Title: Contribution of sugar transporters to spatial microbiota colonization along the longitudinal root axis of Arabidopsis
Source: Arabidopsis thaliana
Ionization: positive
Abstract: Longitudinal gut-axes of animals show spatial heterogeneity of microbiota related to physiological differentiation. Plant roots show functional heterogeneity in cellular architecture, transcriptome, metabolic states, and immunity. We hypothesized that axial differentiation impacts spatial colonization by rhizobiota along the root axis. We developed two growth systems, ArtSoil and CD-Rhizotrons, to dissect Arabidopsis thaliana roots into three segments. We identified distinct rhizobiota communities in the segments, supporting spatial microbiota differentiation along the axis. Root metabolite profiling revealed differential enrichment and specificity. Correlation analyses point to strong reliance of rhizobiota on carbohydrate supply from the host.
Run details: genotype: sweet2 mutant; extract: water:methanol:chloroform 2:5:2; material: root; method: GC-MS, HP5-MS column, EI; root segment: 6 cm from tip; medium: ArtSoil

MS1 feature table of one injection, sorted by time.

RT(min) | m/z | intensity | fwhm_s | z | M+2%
17.05 | 200.1 | 2.0e3 | 2 | - | -
17.05 | 124.0 | 1.9e3 | 2 | - | -
17.05 | 224.1 | 1.8e3 | 2 | - | -
17.05 | 175.1 | 1.8e3 | 2 | - | -
17.05 | 267.1 | 1.7e3 | 3 | - | -
17.05 | 325.2 | 1.6e3 | 2 | - | -
17.05 | 151.0 | 1.5e3 | 5 | - | -
17.05 | 196.1 | 1.2e3 | 2 | - | -
17.05 | 152.0 | 1.2e3 | 2 | - | -
17.05 | 247.2 | 1.2e3 | 2 | - | -
17.06 | 269.1 | 5.2e3 | 2 | - | -
17.06 | 284.1 | 1.9e3 | 2 | - | -
17.06 | 92.0 | 1.4e3 | 2 | - | -
17.07 | 291.1 | 1.9e3 | 3 | - | -
17.08 | 331.1 | 1.6e3 | 5 | - | -
17.09 | 225.0 | 2.0e3 | 3 | - | -
17.09 | 370.1 | 2.0e3 | 2 | - | -
17.09 | 588.2 | 1.7e3 | 2 | - | -
17.09 | 205.0 | 1.5e3 | 6 | - | -
17.09 | 432.1 | 1.2e3 | 2 | - | -
17.09 | 191.0 | 9.5e3 | 3 | 1 | 26
17.09 | 217.1 | 5.6e3 | 5 | - | -
17.09 | 422.1 | 4.3e3 | 2 | 1 | 28
17.09 | 318.1 | 3.0e3 | 2 | - | -
17.09 | 305.1 | 2.7e3 | 2 | - | -
17.09 | 169.0 | 2.4e3 | 4 | - | -
17.09 | 142.0 | 1.8e3 | 5 | - | -
17.09 | 497.2 | 1.6e3 | 2 | 1 | -
17.09 | 433.2 | 1.5e3 | 2 | - | -
17.09 | 197.0 | 1.4e3 | 4 | - | -
17.09 | 308.0 | 1.4e3 | 2 | 1 | -
17.09 | 306.1 | 1.3e3 | 2 | - | -
17.09 | 231.0 | 1.2e3 | 6 | - | -
17.09 | 319.0 | 1.2e3 | 2 | - | -
17.09 | 190.0 | 1.2e3 | 5 | - | -
17.09 | 204.1 | 4.3e3 | 4 | - | -
17.09 | 398.1 | 4.0e3 | 2 | 1 | 18
17.09 | 369.1 | 3.9e3 | 2 | - | -
17.09 | 270.1 | 3.8e3 | 2 | - | -
17.09 | 239.0 | 3.5e3 | 2 | 1 | -
17.09 | 345.1 | 2.7e3 | 3 | - | -
17.09 | 245.0 | 2.2e3 | 5 | - | -
17.09 | 407.0 | 2.0e3 | 2 | 1 | 27
17.09 | 387.1 | 1.9e3 | 2 | 1 | -
17.09 | 373.0 | 1.9e3 | 2 | - | -
17.09 | 332.0 | 1.1e3 | 3 | - | -
17.09 | 589.2 | 1.1e3 | 2 | 1 | -
17.09 | 383.1 | 1.1e3 | 2 | 1 | -
17.10 | 230.1 | 3.6e3 | 3 | - | -
17.10 | 587.3 | 3.5e3 | 2 | - | -
17.10 | 394.1 | 1.8e3 | 2 | 1 | -
17.10 | 389.1 | 1.3e3 | 2 | 1 | -
17.10 | 254.0 | 1.2e3 | 5 | - | -
17.11 | 195.0 | 1.9e3 | 4 | - | -
17.11 | 274.1 | 2.1e3 | 2 | - | -
17.11 | 219.0 | 1.4e3 | 6 | - | -
17.12 | 100.0 | 5.4e3 | 2 | - | -
17.12 | 324.1 | 3.0e3 | 2 | - | -
17.12 | 154.0 | 2.9e3 | 2 | - | -
17.12 | 184.0 | 2.4e3 | 2 | - | -
17.12 | 158.0 | 1.9e3 | 2 | - | -
17.12 | 258.0 | 1.8e3 | 2 | - | -
17.12 | 114.0 | 1.7e3 | 2 | - | -
17.12 | 232.0 | 1.3e3 | 2 | - | -
17.12 | 174.0 | 1.1e3 | 2 | - | -
17.12 | 183.1 | 9.8e3 | 2 | - | -
17.12 | 325.1 | 9.2e3 | 2 | 1 | -
17.12 | 115.0 | 4.8e3 | 2 | - | -
17.12 | 218.1 | 3.9e3 | 4 | - | -
17.12 | 210.1 | 3.6e3 | 2 | - | -
17.12 | 297.1 | 2.9e3 | 2 | - | -
17.12 | 216.0 | 2.8e3 | 2 | - | -
17.12 | 259.1 | 2.7e3 | 2 | - | -
17.12 | 516.3 | 2.3e3 | 2 | 1 | 24
17.12 | 179.0 | 1.9e3 | 3 | - | -
17.12 | 346.1 | 1.8e3 | 3 | - | -
17.12 | 188.0 | 1.7e3 | 2 | - | -
17.12 | 140.0 | 1.6e3 | 2 | - | -
17.12 | 172.0 | 1.4e3 | 2 | - | -
17.12 | 182.0 | 1.4e3 | 3 | - | -
17.12 | 155.1 | 4.1e3 | 3 | - | -
17.12 | 488.2 | 2.0e3 | 2 | 1 | -
17.12 | 426.1 | 1.7e3 | 2 | 1 | 26
17.18 | 104.0 | 1.4e3 | 3 | - | -
17.19 | 172.0 | 3.1e3 | 2 | - | -
17.19 | 103.0 | 9.4e3 | 3 | - | -
17.19 | 334.1 | 6.0e3 | 2 | - | -
17.19 | 335.1 | 3.3e3 | 2 | 1 | -
17.19 | 394.2 | 2.2e3 | 2 | - | -
17.19 | 230.0 | 2.1e3 | 3 | - | -
17.19 | 189.0 | 2.0e3 | 2 | - | -
17.19 | 235.1 | 1.6e3 | 2 | - | -
17.19 | 393.1 | 1.6e3 | 2 | - | -
17.19 | 364.1 | 1.5e3 | 2 | - | -
17.19 | 365.2 | 1.4e3 | 2 | - | -
17.20 | 305.0 | 1.8e3 | 2 | - | -
17.20 | 173.0 | 1.6e3 | 2 | - | -
17.20 | 395.1 | 1.2e3 | 2 | - | -
17.29 | 267.0 | 2.9e3 | 2 | 1 | -
17.29 | 415.0 | 2.1e3 | 2 | 1 | 28
17.29 | 400.9 | 1.7e3 | 2 | - | -
17.29 | 324.9 | 1.5e3 | 2 | - | -
17.29 | 145.0 | 1.2e3 | 3 | - | -
17.29 | 341.0 | 4.5e3 | 2 | 1 | 27
17.29 | 295.1 | 4.0e3 | 2 | 1 | 20
17.29 | 326.9 | 2.2e3 | 3 | 1 | -
17.29 | 503.1 | 1.7e3 | 2 | 1 | -
17.29 | 264.9 | 1.4e3 | 3 | - | -
17.29 | 369.1 | 1.2e3 | 2 | 1 | 26
17.29 | 205.0 | 1.5e3 | 2 | - | -
17.31 | 156.0 | 1.4e3 | 5 | - | -
17.31 | 144.0 | 1.5e3 | 2 | - | -
17.31 | 174.0 | 1.1e3 | 2 | - | -
17.32 | 70.0 | 2.6e3 | 3 | - | -
17.32 | 123.0 | 1.3e3 | 2 | - | -
17.33 | 284.2 | 4.4e3 | 2 | 1 | -
17.33 | 152.1 | 2.2e3 | 2 | - | -
17.37 | 361.1 | 1.6e3 | 2 | - | -
17.38 | 218.1 | 9.2e3 | 2 | 1 | 11
17.38 | 99.9 | 1.3e3 | 2 | - | -
17.39 | 117.0 | 7.2e3 | 3 | - | -
17.39 | 116.0 | 3.5e3 | 2 | - | -
17.39 | 118.0 | 1.4e3 | 2 | - | -
17.39 | 161.0 | 1.8e3 | 2 | 1 | -
17.55 | 393.1 | 1.5e3 | 2 | - | -
17.57 | 98.0 | 2.0e3 | 2 | - | -
17.57 | 154.0 | 1.1e3 | 2 | - | -
17.58 | 194.0 | 1.1e3 | 2 | - | -
17.61 | 165.0 | 2.1e3 | 2 | - | -
17.61 | 319.1 | 1.9e3 | 3 | 1 | 17
17.62 | 205.0 | 2.5e3 | 3 | - | -
17.62 | 290.1 | 4.2e3 | 3 | 1 | -
17.62 | 342.1 | 1.6e3 | 2 | - | -
17.62 | 156.0 | 1.4e3 | 3 | - | -
17.69 | 369.1 | 1.4e3 | 2 | - | -
17.69 | 159.0 | 1.2e3 | 2 | - | -
17.69 | 221.1 | 4.7e3 | 2 | - | -
17.69 | 295.0 | 2.5e3 | 2 | 1 | 22
17.69 | 222.0 | 1.3e3 | 2 | - | -
17.79 | 204.0 | 3.5e3 | 2 | - | -
17.82 | 315.1 | 7.5e3 | 2 | 1 | 18
17.82 | 217.1 | 5.9e3 | 3 | - | -
17.82 | 300.0 | 1.9e3 | 3 | - | -
17.83 | 357.1 | 2.0e3 | 3 | - | -
17.83 | 157.0 | 1.7e3 | 3 | - | -
17.83 | 299.0 | 6.3e3 | 3 | - | -
17.83 | 129.0 | 2.7e3 | 3 | - | -
17.83 | 247.1 | 1.7e3 | 2 | 1 | -
17.84 | 387.1 | 4.6e3 | 2 | 1 | 24
17.84 | 160.0 | 1.7e3 | 2 | - | -
17.84 | 160.9 | 1.1e3 | 3 | - | -
17.90 | 204.0 | 2.3e3 | 3 | - | -
17.91 | 217.1 | 6.5e3 | 3 | - | -
17.91 | 315.1 | 4.7e3 | 3 | 1 | 17
17.91 | 129.0 | 4.6e3 | 2 | - | -
17.91 | 160.0 | 4.5e3 | 2 | - | -
17.91 | 357.1 | 4.0e3 | 2 | 1 | 21
17.91 | 101.0 | 2.2e3 | 3 | - | -
17.91 | 331.0 | 2.1e3 | 3 | - | -
17.91 | 218.0 | 2.1e3 | 2 | - | -
17.91 | 161.0 | 2.0e3 | 2 | - | -
17.91 | 186.0 | 1.3e3 | 2 | - | -
17.91 | 231.0 | 1.1e3 | 2 | - | -
17.91 | 247.1 | 5.2e3 | 2 | 1 | 16
17.91 | 157.0 | 3.0e3 | 2 | - | -
17.91 | 116.0 | 1.9e3 | 3 | - | -
17.91 | 471.1 | 1.9e3 | 2 | 1 | 23
17.91 | 105.0 | 1.9e3 | 22 | - | -
17.91 | 314.0 | 1.9e3 | 2 | - | -
17.91 | 210.9 | 1.4e3 | 2 | - | -
17.91 | 230.1 | 1.2e3 | 2 | - | -
17.92 | 89.0 | 1.9e3 | 4 | - | -
17.92 | 219.0 | 1.3e3 | 3 | - | -
17.92 | 189.0 | 1.2e3 | 3 | - | -
17.92 | 203.0 | 1.1e3 | 2 | - | -
18.01 | 245.0 | 1.2e3 | 2 | - | -
18.01 | 285.2 | 2.1e3 | 2 | 1 | -
18.02 | 417.1 | 1.4e3 | 2 | 1 | -
18.02 | 343.0 | 1.2e3 | 3 | - | -
18.03 | 205.0 | 1.6e3 | 4 | - | -
18.03 | 204.0 | 1.7e3 | 4 | - | -
18.04 | 357.0 | 1.4e3 | 2 | 1 | -
18.05 | 387.1 | 2.4e3 | 2 | 1 | 27
18.05 | 315.0 | 1.6e3 | 3 | - | -
18.05 | 299.0 | 3.6e3 | 2 | 1 | 26
18.17 | 204.1 | 3.4e3 | 2 | - | -
18.17 | 217.1 | 5.3e3 | 2 | - | -
18.17 | 219.1 | 1.4e3 | 2 | - | -
18.17 | 292.0 | 1.3e3 | 2 | - | -
18.18 | 305.1 | 1.3e3 | 2 | - | -
18.18 | 375.0 | 1.1e3 | 2 | 1 | -
18.20 | 239.1 | 3.8e3 | 2 | - | -
18.20 | 240.1 | 1.1e3 | 1 | - | -
18.22 | 144.0 | 1.1e3 | 2 | - | -
18.22 | 128.0 | 1.2e3 | 11 | - | -
18.23 | 248.9 | 1.2e3 | 3 | - | -
18.23 | 341.0 | 7.1e3 | 2 | 1 | 29
18.23 | 357.1 | 5.9e3 | 2 | 1 | 13
18.23 | 296.1 | 2.7e3 | 2 | - | -
18.23 | 399.0 | 1.9e3 | 1 | 1 | -
